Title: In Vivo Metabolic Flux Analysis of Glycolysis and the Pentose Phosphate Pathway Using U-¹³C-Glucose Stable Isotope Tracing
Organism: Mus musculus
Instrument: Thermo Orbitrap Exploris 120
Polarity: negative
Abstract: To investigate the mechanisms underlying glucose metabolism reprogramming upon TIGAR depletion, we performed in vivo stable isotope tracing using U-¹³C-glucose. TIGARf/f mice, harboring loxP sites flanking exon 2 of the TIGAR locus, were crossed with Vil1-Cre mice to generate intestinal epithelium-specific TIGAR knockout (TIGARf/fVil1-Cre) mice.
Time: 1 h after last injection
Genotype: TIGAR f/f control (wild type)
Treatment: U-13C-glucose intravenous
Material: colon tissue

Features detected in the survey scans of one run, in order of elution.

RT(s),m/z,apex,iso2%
348,289.0331,9.3e5,12
348,388.9583,2.4e5,-
348,136.8917,1.9e5,-
349,172.9183,3.6e5,-
349,234.9552,2.0e5,-
349,100.9336,4.4e5,-
349,172.9547,4.3e5,-
349,200.9497,4.8e5,-
349,144.9235,3.3e5,-
349,134.0472,3.3e5,-
349,262.9501,1.9e5,-
349,277.0373,1.8e5,-
349,89.0244,1.3e6,-
349,424.9769,7.0e5,-
349,522.9539,6.6e5,-
349,440.9509,3.0e5,-
349,538.9286,2.4e5,-
349,544.9358,2.1e5,-
349,560.9103,1.9e5,-
349,323.0286,1.9e5,-
349,806.9970,1.9e5,-
350,165.0405,8.2e5,-
350,502.9203,3.4e5,-
350,319.0436,2.8e5,25
350,788.0351,2.0e5,-
350,192.0231,1.5e6,-
350,766.0529,5.5e5,11
350,268.9160,4.8e5,6
350,168.9909,3.1e5,15
350,480.9723,2.8e5,-
350,366.0641,1.7e5,-
351,71.0139,9.5e5,-
351,116.0071,7.4e5,-
351,482.0096,7.2e5,6
351,189.0517,4.5e5,-
351,274.8722,4.1e5,-
351,136.0243,2.8e5,-
351,367.0675,2.1e5,-
351,725.1087,9.4e5,12
351,193.0264,8.9e5,-
351,384.0327,6.9e5,-
351,195.9058,4.1e5,-
351,747.0908,3.9e5,-
351,461.9761,3.7e5,-
351,272.8832,3.6e5,-
351,179.0561,3.4e5,-
351,435.1192,3.0e5,-
351,363.0477,2.3e5,-
351,365.0607,2.2e5,-
351,497.9838,2.2e5,-
351,763.0654,2.1e5,-
351,203.0674,1.8e5,-
351,134.8947,5.3e5,-
351,400.0066,3.5e5,-
351,130.0227,2.4e5,-
351,96.9601,4.1e5,-
351,74.0247,1.7e5,-
352,165.0405,8.8e5,-
352,134.8947,5.2e5,-
352,565.0478,3.3e5,-
352,471.0861,3.2e5,9
352,131.0261,2.3e5,-
353,112.0122,8.0e5,-
353,387.1174,7.9e5,-
353,130.0227,7.3e5,-
353,86.0328,5.9e5,-
353,113.0155,3.2e5,-
353,234.9137,1.9e5,-
353,302.0647,2.0e5,-
353,176.9360,2.2e5,-
353,178.0720,1.7e5,-
353,221.0602,2.4e5,-
353,132.0303,2.3e5,-
354,112.0517,6.1e5,-
354,829.2342,2.6e5,-
354,88.0404,2.4e5,-
354,242.0799,1.4e6,-
354,71.0139,1.3e6,-
354,116.0071,1.1e6,-
354,141.0169,6.1e5,-
354,608.2120,4.9e5,-
354,646.1681,4.3e5,-
354,280.0356,4.3e5,-
354,136.0243,3.0e5,-
354,306.0766,1.2e6,6
354,173.0092,1.1e6,-
354,147.0299,3.4e5,-
354,72.9931,3.2e5,-
354,630.1940,2.9e5,-
354,791.2781,2.4e5,-
354,154.9474,2.3e5,-
354,744.1455,1.7e5,-
355,96.9601,5.2e5,-
355,583.0617,1.7e5,-
355,87.0087,7.3e5,-
355,178.0721,2.2e5,-
355,545.1049,1.9e5,-
355,135.0210,1.2e6,-
355,480.1559,5.2e5,6
355,116.9286,1.3e6,-
355,154.9474,2.2e5,-
356,71.0139,1.2e6,-
356,141.0170,5.7e5,-
356,168.9893,2.7e5,-
356,203.1037,2.7e5,-
356,174.9374,2.3e5,-
356,165.0405,1.1e6,-
356,116.0071,9.0e5,-
356,236.9880,4.1e5,10
356,536.0688,2.9e5,13
356,112.0517,5.4e5,-
356,147.0299,3.8e5,-
357,482.1021,3.8e5,8
357,194.0298,2.9e5,-
357,471.0862,2.2e5,-
358,280.0262,1.9e5,-
358,98.9559,1.3e6,-
358,216.9094,6.8e5,-
358,377.9936,5.7e5,-
358,134.8947,5.5e5,-
358,97.9595,2.4e5,-
358,232.8834,1.7e5,-
358,196.8854,1.2e6,-
358,294.9935,5.0e5,-
358,196.9233,4.5e5,-
358,259.8394,4.1e5,-
358,156.9269,3.0e5,-
358,98.9643,2.8e5,-
358,179.8826,2.5e5,-
358,207.0146,2.1e5,-
358,252.9148,3.5e5,-
358,88.0404,2.0e5,-
359,265.0426,3.4e5,-
359,113.0155,3.1e5,-
359,212.0330,2.0e5,-
359,165.0405,1.5e6,-
359,134.0176,1.4e6,-
359,112.0125,6.9e5,-
359,358.9477,5.2e5,-
359,313.0041,4.0e5,-
359,272.8832,2.8e5,-
359,231.1350,2.6e5,-
359,363.0100,2.0e5,-
359,195.9058,4.1e5,-
360,196.8949,1.3e6,-
360,711.0380,4.6e5,-
360,274.8722,3.5e5,-
360,641.9099,1.7e5,-
360,689.0545,1.1e6,7
360,549.9525,2.3e5,-
360,625.9483,2.0e5,-
360,287.9211,1.8e5,-
360,187.9957,8.7e5,-
360,284.9110,6.5e5,-
360,179.0561,3.6e5,-
360,166.9751,2.7e5,-
361,282.9531,7.2e5,-
361,209.0303,4.2e5,-
361,118.9986,3.1e5,-
361,329.0280,2.4e5,-
361,262.9630,2.4e5,-
361,285.9632,1.9e5,-
361,588.0750,1.2e6,21
361,243.0180,6.7e5,19
361,591.0848,2.9e5,-
361,298.1297,2.0e5,-
361,226.9419,1.8e5,-
361,524.9617,1.3e6,-
361,168.9894,4.1e5,-
361,561.9078,3.6e5,-
361,244.9524,2.8e5,-
361,202.0788,1.2e6,-
361,511.0052,7.8e5,-
361,527.9581,6.6e5,-
361,789.4461,4.4e5,-
361,201.0710,3.6e5,-
361,235.9737,3.6e5,-
361,158.9391,3.5e5,-
361,605.9135,3.2e5,-
361,523.9902,2.6e5,-
361,158.9256,2.3e5,-
361,594.0956,2.1e5,-
361,158.9234,2.1e5,-
361,534.4475,1.9e5,-
361,146.0459,1.8e5,-
361,593.0912,1.7e5,-
362,392.9033,1.1e6,12
362,603.9564,1.0e6,7
362,562.9059,7.1e5,-
362,203.0866,6.9e5,-
362,410.9139,4.9e5,14
362,525.4638,3.2e5,-
362,126.4981,3.0e5,-
362,782.4584,2.2e5,-
362,797.4337,2.2e5,-
362,592.0883,2.0e5,-
362,808.4247,1.8e5,-
362,201.0255,1.1e6,16
362,1034.9544,7.9e5,22
362,196.8948,7.6e5,-
